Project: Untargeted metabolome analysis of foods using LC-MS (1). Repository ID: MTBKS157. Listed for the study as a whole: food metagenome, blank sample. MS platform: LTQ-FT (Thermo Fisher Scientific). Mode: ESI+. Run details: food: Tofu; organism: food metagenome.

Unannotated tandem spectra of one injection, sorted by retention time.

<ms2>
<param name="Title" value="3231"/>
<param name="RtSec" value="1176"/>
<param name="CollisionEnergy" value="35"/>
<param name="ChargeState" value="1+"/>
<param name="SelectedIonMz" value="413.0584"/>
<mz_values>198.9537 324.9651 369.1857</mz_values>
<intensity_values>0.151 0.162 1.000</intensity_values>
</ms2>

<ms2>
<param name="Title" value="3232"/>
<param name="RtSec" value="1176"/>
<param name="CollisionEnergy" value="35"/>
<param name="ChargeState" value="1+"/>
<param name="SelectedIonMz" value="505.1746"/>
<mz_values>333.8309 373.9842 414.7829 486.7218</mz_values>
<intensity_values>0.396 0.319 1.000 0.859</intensity_values>
</ms2>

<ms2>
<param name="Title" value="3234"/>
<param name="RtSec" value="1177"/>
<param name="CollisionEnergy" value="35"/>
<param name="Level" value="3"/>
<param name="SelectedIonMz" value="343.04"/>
<mz_values>232.7756 324.6039</mz_values>
<intensity_values>0.589 1.000</intensity_values>
</ms2>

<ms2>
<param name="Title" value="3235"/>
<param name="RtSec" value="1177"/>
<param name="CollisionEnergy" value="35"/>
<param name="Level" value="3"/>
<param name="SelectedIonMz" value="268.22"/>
<mz_values>212.0739 252.0962</mz_values>
<intensity_values>1.000 0.118</intensity_values>
</ms2>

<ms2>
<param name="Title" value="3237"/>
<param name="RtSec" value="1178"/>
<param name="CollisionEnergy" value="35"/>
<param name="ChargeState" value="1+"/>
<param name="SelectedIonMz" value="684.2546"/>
<mz_values>341.2307 486.9230 505.1695 548.1464</mz_values>
<intensity_values>0.440 0.851 0.754 1.000</intensity_values>
</ms2>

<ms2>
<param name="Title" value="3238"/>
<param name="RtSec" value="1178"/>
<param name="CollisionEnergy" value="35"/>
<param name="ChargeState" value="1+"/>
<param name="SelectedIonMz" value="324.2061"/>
<mz_values>268.1466</mz_values>
<intensity_values>1.000</intensity_values>
</ms2>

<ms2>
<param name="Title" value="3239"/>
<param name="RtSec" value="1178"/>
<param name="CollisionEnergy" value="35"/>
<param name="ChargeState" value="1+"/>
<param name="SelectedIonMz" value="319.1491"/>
<mz_values>131.9701 133.0241 189.9661 200.1766 217.2104 245.2301 271.2247 286.7698 291.0271 301.1805</mz_values>
<intensity_values>1.000 0.090 0.086 0.099 0.243 0.046 0.090 0.203 0.125 0.183</intensity_values>
</ms2>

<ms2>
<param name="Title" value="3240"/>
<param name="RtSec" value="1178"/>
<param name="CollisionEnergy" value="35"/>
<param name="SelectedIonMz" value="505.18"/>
<mz_values>325.0188 330.9554 343.1165 345.3380 370.8215 387.0520 420.9460 445.1554 447.9606 461.1251 463.8623 469.3247 484.5397 486.8400</mz_values>
<intensity_values>0.657 0.352 0.253 0.314 0.354 0.251 0.190 0.160 0.401 0.172 0.246 0.178 0.371 1.000</intensity_values>
</ms2>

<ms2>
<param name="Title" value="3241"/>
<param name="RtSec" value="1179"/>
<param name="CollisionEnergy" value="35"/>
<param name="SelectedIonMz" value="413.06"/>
<mz_values>226.0347 278.7003 325.1076 368.7893 398.2498</mz_values>
<intensity_values>1.000 0.236 0.193 0.365 0.202</intensity_values>
</ms2>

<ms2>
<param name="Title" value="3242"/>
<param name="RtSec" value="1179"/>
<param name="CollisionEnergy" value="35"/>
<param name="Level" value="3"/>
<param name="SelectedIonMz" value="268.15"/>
<mz_values>212.1306 252.2153</mz_values>
<intensity_values>1.000 0.090</intensity_values>
</ms2>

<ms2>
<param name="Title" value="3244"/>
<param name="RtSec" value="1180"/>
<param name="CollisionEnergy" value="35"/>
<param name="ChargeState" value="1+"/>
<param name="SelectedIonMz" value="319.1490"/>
<mz_values>131.9879 187.8832 273.1510</mz_values>
<intensity_values>1.000 0.163 0.043</intensity_values>
</ms2>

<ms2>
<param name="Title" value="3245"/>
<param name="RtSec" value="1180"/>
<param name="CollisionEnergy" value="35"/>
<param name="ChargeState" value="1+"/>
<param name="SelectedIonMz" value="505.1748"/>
<mz_values>151.0955 318.3006 324.9315 330.8943 343.2269 357.1036 374.2701 376.3551 382.9947 415.8105 422.9467 426.9284 486.8517</mz_values>
<intensity_values>0.250 0.209 0.457 0.600 0.179 0.291 0.161 0.194 0.355 0.496 0.362 0.161 1.000</intensity_values>
</ms2>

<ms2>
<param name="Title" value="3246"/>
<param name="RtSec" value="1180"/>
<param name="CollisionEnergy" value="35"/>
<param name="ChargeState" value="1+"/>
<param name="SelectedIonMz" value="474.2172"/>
<mz_values>162.9033 311.6948 312.3467 325.2201 342.8011 345.1878 359.2418 428.0732 456.2432</mz_values>
<intensity_values>0.276 1.000 0.564 0.193 0.752 0.299 0.502 0.610 0.313</intensity_values>
</ms2>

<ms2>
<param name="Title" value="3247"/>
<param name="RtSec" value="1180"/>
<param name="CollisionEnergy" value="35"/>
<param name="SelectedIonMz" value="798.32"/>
<mz_values>306.9169 307.7994 325.0219 336.1102 487.0554 505.0245 614.5704 617.1674</mz_values>
<intensity_values>0.396 0.196 0.415 0.364 0.256 0.257 1.000 0.506</intensity_values>
</ms2>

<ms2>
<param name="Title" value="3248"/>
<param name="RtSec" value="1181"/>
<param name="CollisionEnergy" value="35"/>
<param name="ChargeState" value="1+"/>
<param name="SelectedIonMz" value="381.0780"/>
<mz_values>147.1421 219.1057 249.0509 249.9554 251.1950 284.6975 344.9249</mz_values>
<intensity_values>0.050 0.108 1.000 0.064 0.581 0.344 0.098</intensity_values>
</ms2>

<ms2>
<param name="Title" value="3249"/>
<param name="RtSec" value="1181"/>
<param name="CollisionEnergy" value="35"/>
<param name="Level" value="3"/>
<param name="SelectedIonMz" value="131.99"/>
<mz_values>85.9766</mz_values>
<intensity_values>1.000</intensity_values>
</ms2>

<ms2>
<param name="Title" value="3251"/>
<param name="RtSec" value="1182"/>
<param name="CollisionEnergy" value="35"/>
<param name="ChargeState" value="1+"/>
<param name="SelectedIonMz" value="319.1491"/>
<mz_values>131.9201 300.9933</mz_values>
<intensity_values>1.000 0.179</intensity_values>
</ms2>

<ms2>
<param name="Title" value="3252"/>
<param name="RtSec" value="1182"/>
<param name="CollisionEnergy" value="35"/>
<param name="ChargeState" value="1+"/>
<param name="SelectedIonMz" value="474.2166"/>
<mz_values>162.9302 289.0681 293.3469 293.9696 312.2920 323.2552 345.0326 455.8327</mz_values>
<intensity_values>0.166 0.166 1.000 0.601 0.281 0.180 0.407 0.203</intensity_values>
</ms2>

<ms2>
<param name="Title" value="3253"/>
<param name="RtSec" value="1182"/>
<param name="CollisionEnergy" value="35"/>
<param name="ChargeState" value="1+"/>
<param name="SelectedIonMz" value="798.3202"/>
<mz_values>307.2463 324.9867 486.7714 504.8391 611.0234 636.2967 701.1152 765.5588</mz_values>
<intensity_values>0.145 1.000 0.694 0.610 0.051 0.435 0.112 0.116</intensity_values>
</ms2>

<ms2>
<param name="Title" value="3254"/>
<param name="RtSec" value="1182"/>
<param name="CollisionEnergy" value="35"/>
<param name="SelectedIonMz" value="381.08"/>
<mz_values>249.1364 362.2501</mz_values>
<intensity_values>0.838 1.000</intensity_values>
</ms2>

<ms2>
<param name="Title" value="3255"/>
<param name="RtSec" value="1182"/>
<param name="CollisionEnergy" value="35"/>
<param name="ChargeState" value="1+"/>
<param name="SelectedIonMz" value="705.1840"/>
<mz_values>543.2960</mz_values>
<intensity_values>1.000</intensity_values>
</ms2>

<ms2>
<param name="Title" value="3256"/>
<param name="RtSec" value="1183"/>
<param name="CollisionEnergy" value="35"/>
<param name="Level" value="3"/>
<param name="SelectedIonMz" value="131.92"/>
<mz_values>86.0146</mz_values>
<intensity_values>1.000</intensity_values>
</ms2>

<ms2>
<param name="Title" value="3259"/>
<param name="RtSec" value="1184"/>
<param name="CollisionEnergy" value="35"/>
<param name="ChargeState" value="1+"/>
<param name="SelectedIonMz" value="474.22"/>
<mz_values>140.9188 182.2336 292.9220 293.7637 311.9609 325.0178 341.9514 342.9268 345.1690 393.7481 395.4010 415.1986 433.1339</mz_values>
<intensity_values>0.090 0.044 0.100 0.396 1.000 0.199 0.098 0.044 0.051 0.127 0.206 0.122 0.051</intensity_values>
</ms2>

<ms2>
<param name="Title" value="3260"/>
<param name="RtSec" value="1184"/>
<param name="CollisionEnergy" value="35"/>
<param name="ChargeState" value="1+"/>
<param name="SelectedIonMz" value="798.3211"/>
<mz_values>325.0658 343.0120 384.0688 450.9766 486.9689 504.9593 636.1596 759.6430 794.4909</mz_values>
<intensity_values>0.232 0.078 0.052 0.046 1.000 0.307 0.123 0.075 0.136</intensity_values>
</ms2>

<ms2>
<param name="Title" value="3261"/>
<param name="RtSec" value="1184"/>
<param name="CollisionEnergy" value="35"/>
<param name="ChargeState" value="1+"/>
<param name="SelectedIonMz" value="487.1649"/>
<mz_values>159.1552 325.2355 448.9847 465.4189 484.9482</mz_values>
<intensity_values>0.101 0.253 1.000 0.330 0.240</intensity_values>
</ms2>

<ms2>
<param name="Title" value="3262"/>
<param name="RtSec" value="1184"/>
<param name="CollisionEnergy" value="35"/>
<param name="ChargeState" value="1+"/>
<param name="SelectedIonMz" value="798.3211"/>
<mz_values>270.9223 325.7278 443.7788 486.9683 487.9645 504.7233 576.6673 619.1162 637.2867</mz_values>
<intensity_values>0.059 0.455 0.063 1.000 0.407 0.151 0.073 0.049 0.187</intensity_values>
</ms2>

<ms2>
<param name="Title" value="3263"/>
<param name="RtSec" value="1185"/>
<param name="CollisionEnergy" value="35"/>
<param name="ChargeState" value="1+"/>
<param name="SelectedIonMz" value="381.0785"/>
<mz_values>147.1117 191.0447 231.9434 249.1656 281.0732 285.2124</mz_values>
<intensity_values>0.201 0.118 1.000 0.578 0.125 0.074</intensity_values>
</ms2>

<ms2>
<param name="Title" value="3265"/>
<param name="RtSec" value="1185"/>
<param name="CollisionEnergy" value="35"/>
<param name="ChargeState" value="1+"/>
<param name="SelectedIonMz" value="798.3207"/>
<mz_values>234.1919 270.8586 324.0237 324.8298 326.0009 343.9475 425.9583 451.0381 486.9818 487.7852 504.7672 506.1504 637.2031 705.9568</mz_values>
<intensity_values>0.155 0.101 0.650 0.852 1.000 0.082 0.109 0.227 0.303 0.643 0.555 0.177 0.195 0.104</intensity_values>
</ms2>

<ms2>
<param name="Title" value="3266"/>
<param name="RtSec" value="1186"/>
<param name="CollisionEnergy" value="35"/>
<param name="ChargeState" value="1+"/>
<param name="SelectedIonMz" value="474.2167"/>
<mz_values>162.8148 294.1170 294.7880 311.7093 312.8749 325.8721 333.1900 357.1901 414.0732 427.4557 430.3243 432.3134 456.8608 457.4878</mz_values>
<intensity_values>0.239 0.229 0.330 0.396 0.907 0.550 0.386 0.186 1.000 0.259 0.218 0.510 0.390 0.319</intensity_values>
</ms2>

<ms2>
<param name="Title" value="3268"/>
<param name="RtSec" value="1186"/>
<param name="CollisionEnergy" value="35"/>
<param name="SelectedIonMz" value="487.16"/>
<mz_values>162.8107 306.0961 309.3416 324.9854 397.2401 424.8438 433.1421 445.8267 449.1390 450.7444 463.4971 468.4353 469.0826 477.8250</mz_values>
<intensity_values>0.074 0.046 0.121 1.000 0.060 0.121 0.063 0.048 0.076 0.094 0.069 0.048 0.051 0.091</intensity_values>
</ms2>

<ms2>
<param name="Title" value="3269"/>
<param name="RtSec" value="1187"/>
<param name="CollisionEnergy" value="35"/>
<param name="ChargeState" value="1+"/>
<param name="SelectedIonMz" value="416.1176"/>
<mz_values>149.9537 168.0271</mz_values>
<intensity_values>0.461 1.000</intensity_values>
</ms2>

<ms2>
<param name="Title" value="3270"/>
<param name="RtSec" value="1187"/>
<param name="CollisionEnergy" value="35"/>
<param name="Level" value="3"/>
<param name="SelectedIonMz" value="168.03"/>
<mz_values>149.9898</mz_values>
<intensity_values>1.000</intensity_values>
</ms2>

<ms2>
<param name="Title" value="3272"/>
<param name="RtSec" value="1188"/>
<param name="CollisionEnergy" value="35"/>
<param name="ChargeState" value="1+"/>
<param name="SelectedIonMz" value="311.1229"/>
<mz_values>135.9701 164.9543 182.0087 294.2914</mz_values>
<intensity_values>0.068 0.187 1.000 0.090</intensity_values>
</ms2>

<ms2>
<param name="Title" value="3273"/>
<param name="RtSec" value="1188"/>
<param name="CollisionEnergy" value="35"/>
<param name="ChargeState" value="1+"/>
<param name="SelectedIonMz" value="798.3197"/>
<mz_values>271.8827 287.7398 324.9659 343.0034 486.6919 487.7760 488.8663 504.5700 624.9123 636.2694</mz_values>
<intensity_values>0.123 0.046 0.406 0.082 0.623 1.000 0.076 0.087 0.067 0.167</intensity_values>
</ms2>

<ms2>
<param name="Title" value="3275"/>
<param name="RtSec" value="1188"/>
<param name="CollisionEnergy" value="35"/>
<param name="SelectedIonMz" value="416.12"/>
<mz_values>150.0696 168.0175 342.0354 397.9558</mz_values>
<intensity_values>0.918 1.000 0.049 0.059</intensity_values>
</ms2>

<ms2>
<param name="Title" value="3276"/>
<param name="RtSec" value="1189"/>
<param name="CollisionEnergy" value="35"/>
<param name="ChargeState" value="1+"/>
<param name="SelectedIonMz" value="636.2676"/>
<mz_values>267.8604 270.8524 288.7961 307.1162 324.9355 330.1346 347.0110 428.1519 450.1490 486.6842 524.2036 553.6572 597.0924 601.4654</mz_values>
<intensity_values>0.065 0.130 0.103 0.159 1.000 0.107 0.074 0.056 0.046 0.141 0.058 0.058 0.058 0.050</intensity_values>
</ms2>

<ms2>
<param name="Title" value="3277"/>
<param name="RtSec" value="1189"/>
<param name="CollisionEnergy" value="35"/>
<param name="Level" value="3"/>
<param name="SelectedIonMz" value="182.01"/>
<mz_values>136.0464 164.9374</mz_values>
<intensity_values>0.197 1.000</intensity_values>
</ms2>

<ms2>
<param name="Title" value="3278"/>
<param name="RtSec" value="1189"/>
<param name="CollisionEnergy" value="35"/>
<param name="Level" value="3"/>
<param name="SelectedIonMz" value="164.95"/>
<mz_values>119.0767 123.0290 146.9412</mz_values>
<intensity_values>0.066 0.299 1.000</intensity_values>
</ms2>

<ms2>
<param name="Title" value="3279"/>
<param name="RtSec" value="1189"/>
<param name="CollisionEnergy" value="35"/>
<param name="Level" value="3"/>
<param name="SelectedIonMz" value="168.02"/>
<mz_values>150.0754</mz_values>
<intensity_values>1.000</intensity_values>
</ms2>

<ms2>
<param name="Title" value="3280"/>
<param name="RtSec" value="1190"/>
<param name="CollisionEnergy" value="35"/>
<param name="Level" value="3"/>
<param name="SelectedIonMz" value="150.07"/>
<mz_values>94.1118 122.1519</mz_values>
<intensity_values>0.632 1.000</intensity_values>
</ms2>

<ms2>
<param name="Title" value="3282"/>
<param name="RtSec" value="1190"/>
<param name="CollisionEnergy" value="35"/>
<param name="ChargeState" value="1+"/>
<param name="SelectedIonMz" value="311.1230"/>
<mz_values>136.0064 165.0414 182.0076 294.1933</mz_values>
<intensity_values>0.051 0.157 1.000 0.107</intensity_values>
</ms2>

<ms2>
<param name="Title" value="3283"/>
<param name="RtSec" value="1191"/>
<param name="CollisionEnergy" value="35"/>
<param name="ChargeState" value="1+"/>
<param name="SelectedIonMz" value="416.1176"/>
<mz_values>121.9495 150.0515 168.0231</mz_values>
<intensity_values>0.067 0.542 1.000</intensity_values>
</ms2>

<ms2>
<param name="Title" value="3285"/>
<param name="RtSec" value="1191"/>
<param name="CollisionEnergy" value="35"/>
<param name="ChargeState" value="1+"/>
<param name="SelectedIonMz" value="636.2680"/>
<mz_values>192.9817 294.1161 324.8947 445.9025 468.4876 473.8395 474.5426 504.9151 569.2820 574.5815 597.4855 599.9059 618.4313</mz_values>
<intensity_values>0.236 0.166 1.000 0.105 0.065 0.269 0.058 0.172 0.248 0.114 0.060 0.048 0.239</intensity_values>
</ms2>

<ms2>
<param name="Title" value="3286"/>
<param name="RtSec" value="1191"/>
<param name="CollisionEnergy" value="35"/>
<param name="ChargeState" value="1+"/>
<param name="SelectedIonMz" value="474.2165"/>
<mz_values>139.0235 293.2095 304.1376 313.1021 318.9931 326.0283 328.3543 343.0256 356.8239 413.1918</mz_values>
<intensity_values>0.289 0.199 0.200 0.872 1.000 0.638 0.461 0.193 0.451 0.327</intensity_values>
</ms2>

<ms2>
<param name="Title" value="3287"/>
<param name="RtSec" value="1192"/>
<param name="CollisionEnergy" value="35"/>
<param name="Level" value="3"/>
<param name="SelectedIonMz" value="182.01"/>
<mz_values>136.0465 164.9349</mz_values>
<intensity_values>0.190 1.000</intensity_values>
</ms2>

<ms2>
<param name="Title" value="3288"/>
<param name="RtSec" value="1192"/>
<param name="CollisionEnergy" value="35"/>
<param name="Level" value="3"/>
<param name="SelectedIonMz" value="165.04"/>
<mz_values>122.9472 147.0327</mz_values>
<intensity_values>0.164 1.000</intensity_values>
</ms2>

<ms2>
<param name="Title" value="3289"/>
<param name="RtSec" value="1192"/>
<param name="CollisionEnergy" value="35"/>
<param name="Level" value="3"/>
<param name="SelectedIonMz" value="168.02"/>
<mz_values>150.0321</mz_values>
<intensity_values>1.000</intensity_values>
</ms2>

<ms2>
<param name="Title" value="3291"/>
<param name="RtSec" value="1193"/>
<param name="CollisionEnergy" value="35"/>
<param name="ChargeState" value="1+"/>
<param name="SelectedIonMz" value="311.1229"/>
<mz_values>135.9949 164.9704 181.9944 294.2106</mz_values>
<intensity_values>0.048 0.185 1.000 0.094</intensity_values>
</ms2>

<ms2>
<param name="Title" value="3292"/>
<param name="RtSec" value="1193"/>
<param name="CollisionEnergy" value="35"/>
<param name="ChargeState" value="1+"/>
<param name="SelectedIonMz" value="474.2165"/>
<mz_values>140.9176 271.0657 294.0834 295.0223 307.7817 312.7816 324.9802 326.1003 344.3276 361.0391 412.3343 429.0792 438.7782 457.1536</mz_values>
<intensity_values>0.306 0.245 0.323 0.633 0.320 1.000 0.222 0.344 0.179 0.229 0.323 0.333 0.381 0.438</intensity_values>
</ms2>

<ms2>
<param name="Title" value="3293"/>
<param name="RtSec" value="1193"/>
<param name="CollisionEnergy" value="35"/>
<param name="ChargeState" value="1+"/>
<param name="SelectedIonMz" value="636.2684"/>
<mz_values>306.8287 325.2697 342.7916 410.3063 474.1421 482.7856 504.9771 601.1187</mz_values>
<intensity_values>0.124 0.157 1.000 0.218 0.849 0.288 0.081 0.208</intensity_values>
</ms2>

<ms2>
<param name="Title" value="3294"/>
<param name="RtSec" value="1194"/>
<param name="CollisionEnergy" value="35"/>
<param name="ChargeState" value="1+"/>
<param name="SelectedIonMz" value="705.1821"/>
<mz_values>543.2517</mz_values>
<intensity_values>1.000</intensity_values>
</ms2>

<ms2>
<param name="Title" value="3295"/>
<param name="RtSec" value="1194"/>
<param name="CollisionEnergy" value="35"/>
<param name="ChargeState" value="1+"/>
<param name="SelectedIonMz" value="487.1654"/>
<mz_values>162.9233 324.8712 348.3132 356.1544 394.6976 423.0640 435.9039 446.7314 469.2944</mz_values>
<intensity_values>0.129 1.000 0.067 0.078 0.182 0.047 0.073 0.105 0.081</intensity_values>
</ms2>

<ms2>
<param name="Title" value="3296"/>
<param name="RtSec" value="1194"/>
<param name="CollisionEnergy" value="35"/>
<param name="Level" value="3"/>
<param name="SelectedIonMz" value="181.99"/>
<mz_values>135.9928 164.9715</mz_values>
<intensity_values>0.176 1.000</intensity_values>
</ms2>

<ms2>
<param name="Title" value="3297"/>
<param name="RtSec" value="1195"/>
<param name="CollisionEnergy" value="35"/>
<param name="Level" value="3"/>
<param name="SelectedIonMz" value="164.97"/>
<mz_values>119.1535 146.9437</mz_values>
<intensity_values>0.241 1.000</intensity_values>
</ms2>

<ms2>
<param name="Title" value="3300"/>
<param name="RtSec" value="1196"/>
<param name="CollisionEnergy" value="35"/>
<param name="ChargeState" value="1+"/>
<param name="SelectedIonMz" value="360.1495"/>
<mz_values>179.8045 197.9142 288.7258 306.7294 324.9193 342.8651</mz_values>
<intensity_values>0.064 0.049 0.128 0.070 1.000 0.909</intensity_values>
</ms2>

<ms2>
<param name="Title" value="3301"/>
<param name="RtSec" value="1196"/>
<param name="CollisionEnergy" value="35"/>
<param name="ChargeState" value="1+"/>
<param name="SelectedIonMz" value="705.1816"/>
<mz_values>543.3021</mz_values>
<intensity_values>1.000</intensity_values>
</ms2>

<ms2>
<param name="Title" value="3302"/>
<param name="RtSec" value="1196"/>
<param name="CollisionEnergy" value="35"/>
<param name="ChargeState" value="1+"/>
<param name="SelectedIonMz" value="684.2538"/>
<mz_values>454.1326 487.9104 493.2460 505.3712 506.1035 529.4894 564.7214 667.2457 668.3183</mz_values>
<intensity_values>0.494 0.250 0.613 1.000 0.918 0.214 0.231 0.357 0.411</intensity_values>
</ms2>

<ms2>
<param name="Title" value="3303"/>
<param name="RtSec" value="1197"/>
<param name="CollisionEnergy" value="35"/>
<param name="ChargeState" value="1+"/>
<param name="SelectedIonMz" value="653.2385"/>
<mz_values>219.1402 310.0734 311.1991 383.2229 419.0548 437.2023 455.2370 473.0333 491.3525 507.1790 555.5125 588.9081 616.9936 635.2710</mz_values>
<intensity_values>0.300 0.086 0.656 0.197 0.125 0.751 0.867 0.825 0.381 0.094 0.115 0.259 0.487 1.000</intensity_values>
</ms2>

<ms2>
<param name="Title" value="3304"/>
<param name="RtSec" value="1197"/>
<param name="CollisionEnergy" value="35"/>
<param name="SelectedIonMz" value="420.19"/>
<mz_values>203.0309 246.0550 360.2783 374.1285 376.0522 384.3873 400.1000 401.1338 402.3508</mz_values>
<intensity_values>0.174 0.229 0.144 0.225 0.142 1.000 0.455 0.128 0.245</intensity_values>
</ms2>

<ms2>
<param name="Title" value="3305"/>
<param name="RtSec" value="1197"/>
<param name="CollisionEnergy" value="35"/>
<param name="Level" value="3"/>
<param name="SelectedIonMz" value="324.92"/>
<mz_values>162.7452 271.2394 289.0114</mz_values>
<intensity_values>0.729 0.788 1.000</intensity_values>
</ms2>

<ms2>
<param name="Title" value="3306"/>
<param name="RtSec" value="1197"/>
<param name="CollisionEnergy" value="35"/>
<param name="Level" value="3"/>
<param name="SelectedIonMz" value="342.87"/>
<mz_values>278.2213</mz_values>
<intensity_values>1.000</intensity_values>
</ms2>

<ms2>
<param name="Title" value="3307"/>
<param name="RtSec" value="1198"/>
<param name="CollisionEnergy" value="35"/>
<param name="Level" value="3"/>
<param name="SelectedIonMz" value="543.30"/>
<mz_values>162.9731 426.8815</mz_values>
<intensity_values>0.862 1.000</intensity_values>
</ms2>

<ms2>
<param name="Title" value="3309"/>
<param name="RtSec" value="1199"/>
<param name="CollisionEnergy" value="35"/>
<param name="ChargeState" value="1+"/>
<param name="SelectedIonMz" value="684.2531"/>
<mz_values>324.0139 325.1445 428.9363 487.0184 504.8661</mz_values>
<intensity_values>0.140 0.355 0.300 0.575 1.000</intensity_values>
</ms2>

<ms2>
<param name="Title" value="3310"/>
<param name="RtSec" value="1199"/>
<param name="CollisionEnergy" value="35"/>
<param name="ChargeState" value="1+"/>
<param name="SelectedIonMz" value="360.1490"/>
<mz_values>180.0652 279.0676 289.0012 297.1442 306.8453 325.0583 342.7560</mz_values>
<intensity_values>0.077 0.047 0.212 0.043 0.180 0.982 1.000</intensity_values>
</ms2>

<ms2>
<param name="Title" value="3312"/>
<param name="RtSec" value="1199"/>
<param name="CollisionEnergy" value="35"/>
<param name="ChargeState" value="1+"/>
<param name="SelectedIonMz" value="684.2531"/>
<mz_values>485.3722 487.1268 603.7415</mz_values>
<intensity_values>1.000 0.449 0.621</intensity_values>
</ms2>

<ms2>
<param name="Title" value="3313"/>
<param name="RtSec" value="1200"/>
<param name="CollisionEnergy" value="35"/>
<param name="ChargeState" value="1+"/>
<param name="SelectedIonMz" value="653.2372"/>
<mz_values>311.0825 366.1415 437.3945 453.0334 455.2794 473.2486 535.0320 567.2018 573.4644 594.3548 599.3600 611.0461 619.5083 635.1366</mz_values>
<intensity_values>0.116 0.085 0.306 0.147 0.523 1.000 0.075 0.222 0.175 0.256 0.147 0.170 0.363 0.376</intensity_values>
</ms2>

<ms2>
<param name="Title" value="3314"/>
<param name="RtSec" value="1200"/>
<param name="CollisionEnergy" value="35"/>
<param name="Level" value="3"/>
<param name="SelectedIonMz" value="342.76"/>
<mz_values>211.2759 324.1913</mz_values>
<intensity_values>0.231 1.000</intensity_values>
</ms2>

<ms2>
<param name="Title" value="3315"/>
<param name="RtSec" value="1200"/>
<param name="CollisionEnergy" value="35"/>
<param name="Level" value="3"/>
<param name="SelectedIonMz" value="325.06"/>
<mz_values>149.4420 307.0067</mz_values>
<intensity_values>1.000 0.252</intensity_values>
</ms2>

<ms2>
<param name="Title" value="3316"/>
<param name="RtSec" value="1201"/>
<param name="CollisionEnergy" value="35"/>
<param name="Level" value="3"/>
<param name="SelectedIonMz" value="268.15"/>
<mz_values>212.0688 252.0258</mz_values>
<intensity_values>1.000 0.060</intensity_values>
</ms2>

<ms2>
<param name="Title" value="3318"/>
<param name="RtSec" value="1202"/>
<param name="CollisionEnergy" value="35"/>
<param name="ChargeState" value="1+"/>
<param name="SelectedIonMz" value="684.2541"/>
<mz_values>334.1441 486.0530 486.8920 504.7482 638.1478</mz_values>
<intensity_values>1.000 0.350 0.234 0.993 0.559</intensity_values>
</ms2>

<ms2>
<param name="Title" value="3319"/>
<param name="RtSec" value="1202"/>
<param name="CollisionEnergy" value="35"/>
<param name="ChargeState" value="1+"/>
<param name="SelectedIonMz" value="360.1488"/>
<mz_values>197.8766 288.3543 288.9717 324.8900 329.2451 342.3936 343.0493</mz_values>
<intensity_values>0.041 0.057 0.113 1.000 0.041 0.249 0.563</intensity_values>
</ms2>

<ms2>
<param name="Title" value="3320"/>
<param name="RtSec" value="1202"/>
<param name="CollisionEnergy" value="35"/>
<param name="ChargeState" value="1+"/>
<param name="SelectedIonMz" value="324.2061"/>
<mz_values>268.1406</mz_values>
<intensity_values>1.000</intensity_values>
</ms2>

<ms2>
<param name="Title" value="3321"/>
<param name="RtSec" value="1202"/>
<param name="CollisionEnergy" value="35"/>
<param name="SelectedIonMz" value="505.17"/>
<mz_values>267.1250 299.0686 322.9678 324.7886 342.8465 359.1005 376.1433 386.9680 395.2046 409.1971 416.3719 423.8070 469.2098 486.8905</mz_values>
<intensity_values>0.092 0.115 0.150 0.430 0.274 0.086 0.205 0.160 0.112 0.321 0.094 0.086 0.092 1.000</intensity_values>
</ms2>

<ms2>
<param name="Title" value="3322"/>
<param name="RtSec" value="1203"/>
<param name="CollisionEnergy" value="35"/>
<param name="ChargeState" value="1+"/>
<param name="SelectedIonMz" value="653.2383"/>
<mz_values>264.8387 308.0831 311.3344 442.9969 455.2728 465.3580 473.6865 491.2802 507.3755 555.4228 602.9505 635.1530</mz_values>
<intensity_values>0.127 0.207 1.000 0.248 0.836 0.207 0.182 0.316 0.309 0.332 0.130 0.442</intensity_values>
</ms2>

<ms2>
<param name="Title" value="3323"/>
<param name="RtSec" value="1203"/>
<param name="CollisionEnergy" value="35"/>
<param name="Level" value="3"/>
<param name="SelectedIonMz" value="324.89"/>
<mz_values>206.6229 289.0847 307.1428</mz_values>
<intensity_values>0.583 0.583 1.000</intensity_values>
</ms2>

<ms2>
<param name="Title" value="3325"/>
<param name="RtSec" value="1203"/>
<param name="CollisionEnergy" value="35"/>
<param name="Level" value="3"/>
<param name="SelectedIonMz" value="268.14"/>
<mz_values>212.1503 252.1039</mz_values>
<intensity_values>1.000 0.085</intensity_values>
</ms2>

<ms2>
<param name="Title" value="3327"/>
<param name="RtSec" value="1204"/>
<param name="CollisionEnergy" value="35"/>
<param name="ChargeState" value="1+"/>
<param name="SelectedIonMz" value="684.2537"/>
<mz_values>324.8654 335.1432 342.0213 480.7479 486.6921 504.2645 504.9490</mz_values>
<intensity_values>0.074 0.094 0.808 0.084 0.365 0.696 1.000</intensity_values>
</ms2>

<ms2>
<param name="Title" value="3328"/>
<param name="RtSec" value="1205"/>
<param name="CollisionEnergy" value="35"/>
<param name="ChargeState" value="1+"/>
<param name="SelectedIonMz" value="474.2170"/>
<mz_values>163.0327 235.1244 258.8420 275.1843 294.0695 306.7181 311.9354 324.8842 345.2717 438.1082 450.7351 456.0989 462.7249</mz_values>
<intensity_values>0.145 0.045 0.210 0.046 0.440 0.134 1.000 0.231 0.169 0.143 0.052 0.295 0.207</intensity_values>
</ms2>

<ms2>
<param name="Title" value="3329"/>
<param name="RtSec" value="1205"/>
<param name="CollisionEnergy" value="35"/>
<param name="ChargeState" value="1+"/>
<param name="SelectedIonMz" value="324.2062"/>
<mz_values>268.2475</mz_values>
<intensity_values>1.000</intensity_values>
</ms2>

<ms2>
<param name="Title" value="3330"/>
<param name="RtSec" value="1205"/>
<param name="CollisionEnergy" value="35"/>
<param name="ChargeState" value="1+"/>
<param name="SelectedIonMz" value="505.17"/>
<mz_values>324.7872 342.3160 342.9526 359.3807 368.1749 375.9986 404.1732 485.7679 487.0325</mz_values>
<intensity_values>0.417 0.126 0.137 0.157 0.041 0.098 0.051 0.054 1.000</intensity_values>
</ms2>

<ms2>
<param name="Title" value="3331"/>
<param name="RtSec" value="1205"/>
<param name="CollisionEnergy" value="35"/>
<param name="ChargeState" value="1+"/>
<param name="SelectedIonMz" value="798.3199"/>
<mz_values>306.0731 325.0151 342.9726 384.1373 463.2875 486.9288 494.2808 503.9045 504.6842 577.0350 636.2525 710.5645</mz_values>
<intensity_values>0.115 1.000 0.108 0.052 0.076 0.811 0.136 0.126 0.138 0.048 0.629 0.191</intensity_values>
</ms2>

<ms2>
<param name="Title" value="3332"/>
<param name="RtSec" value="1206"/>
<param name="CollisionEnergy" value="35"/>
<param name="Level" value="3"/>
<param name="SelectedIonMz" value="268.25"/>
<mz_values>212.1372 252.1485</mz_values>
<intensity_values>1.000 0.050</intensity_values>
</ms2>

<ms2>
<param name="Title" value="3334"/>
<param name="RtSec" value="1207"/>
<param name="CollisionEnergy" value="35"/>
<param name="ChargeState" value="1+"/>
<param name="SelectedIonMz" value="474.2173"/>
<mz_values>162.8336 267.8708 276.7029 293.8007 311.9796 324.9233 342.7186 359.3339 376.2082 442.2543 456.0650 456.9375 465.7244</mz_values>
<intensity_values>0.067 0.131 0.130 0.443 1.000 0.514 0.343 0.273 0.163 0.483 0.616 0.227 0.545</intensity_values>
</ms2>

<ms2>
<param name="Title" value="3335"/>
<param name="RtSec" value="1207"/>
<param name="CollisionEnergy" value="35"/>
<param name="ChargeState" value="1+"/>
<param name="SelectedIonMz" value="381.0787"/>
<mz_values>158.0689 219.1192 234.1653 235.1488 249.1639 251.0858 252.2568 290.9814 339.8090 362.2941 363.0527</mz_values>
<intensity_values>0.056 0.119 0.179 0.074 0.391 1.000 0.119 0.084 0.073 0.172 0.616</intensity_values>
</ms2>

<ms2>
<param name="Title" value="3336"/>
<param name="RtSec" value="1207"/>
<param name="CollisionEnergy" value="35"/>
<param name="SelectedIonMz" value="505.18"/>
<mz_values>163.0868 254.1310 277.2442 325.2483 342.8331 355.1455 376.2602 385.0700 388.1646 430.2639 466.2951 487.1742</mz_values>
<intensity_values>0.180 0.624 0.252 0.413 0.362 0.091 0.156 0.112 0.131 0.123 0.426 1.000</intensity_values>
</ms2>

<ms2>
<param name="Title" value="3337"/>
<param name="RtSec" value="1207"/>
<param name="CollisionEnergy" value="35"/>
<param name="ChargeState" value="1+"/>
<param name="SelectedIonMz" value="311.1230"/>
<mz_values>136.0450 136.9198 165.1618 166.0470 182.0703 183.1140 248.7773 294.2819 295.2559 305.8556</mz_values>
<intensity_values>0.047 0.064 0.134 0.171 1.000 0.872 0.047 0.124 0.144 0.045</intensity_values>
</ms2>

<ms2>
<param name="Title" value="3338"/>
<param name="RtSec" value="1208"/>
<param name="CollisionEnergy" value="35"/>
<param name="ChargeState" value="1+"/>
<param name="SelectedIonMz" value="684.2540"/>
<mz_values>429.0129 445.9084 506.0284 550.3958 556.2764</mz_values>
<intensity_values>0.443 0.137 1.000 0.147 0.147</intensity_values>
</ms2>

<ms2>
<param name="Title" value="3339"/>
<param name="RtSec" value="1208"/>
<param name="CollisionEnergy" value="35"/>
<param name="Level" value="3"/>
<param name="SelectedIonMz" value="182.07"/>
<mz_values>136.0301 165.0173</mz_values>
<intensity_values>0.191 1.000</intensity_values>
</ms2>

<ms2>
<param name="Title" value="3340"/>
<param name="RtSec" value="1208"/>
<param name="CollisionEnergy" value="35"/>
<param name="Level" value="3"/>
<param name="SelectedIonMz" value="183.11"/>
<mz_values>135.9147 137.0427 165.0252 166.0278</mz_values>
<intensity_values>0.041 0.110 0.083 1.000</intensity_values>
</ms2>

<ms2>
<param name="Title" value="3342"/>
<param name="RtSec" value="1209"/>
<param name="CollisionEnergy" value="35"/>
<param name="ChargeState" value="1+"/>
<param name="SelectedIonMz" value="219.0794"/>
<mz_values>101.8568 115.9664 173.0657 176.0562 201.0230 202.0631</mz_values>
<intensity_values>0.058 0.187 0.058 0.116 0.717 1.000</intensity_values>
</ms2>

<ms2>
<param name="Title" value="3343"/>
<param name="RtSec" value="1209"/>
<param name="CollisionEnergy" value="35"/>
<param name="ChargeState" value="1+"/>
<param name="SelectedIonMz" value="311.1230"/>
<mz_values>136.9887 165.0794 166.0740 181.9898 183.0764 294.1493 295.1641</mz_values>
<intensity_values>0.044 0.122 0.125 0.624 1.000 0.048 0.091</intensity_values>
</ms2>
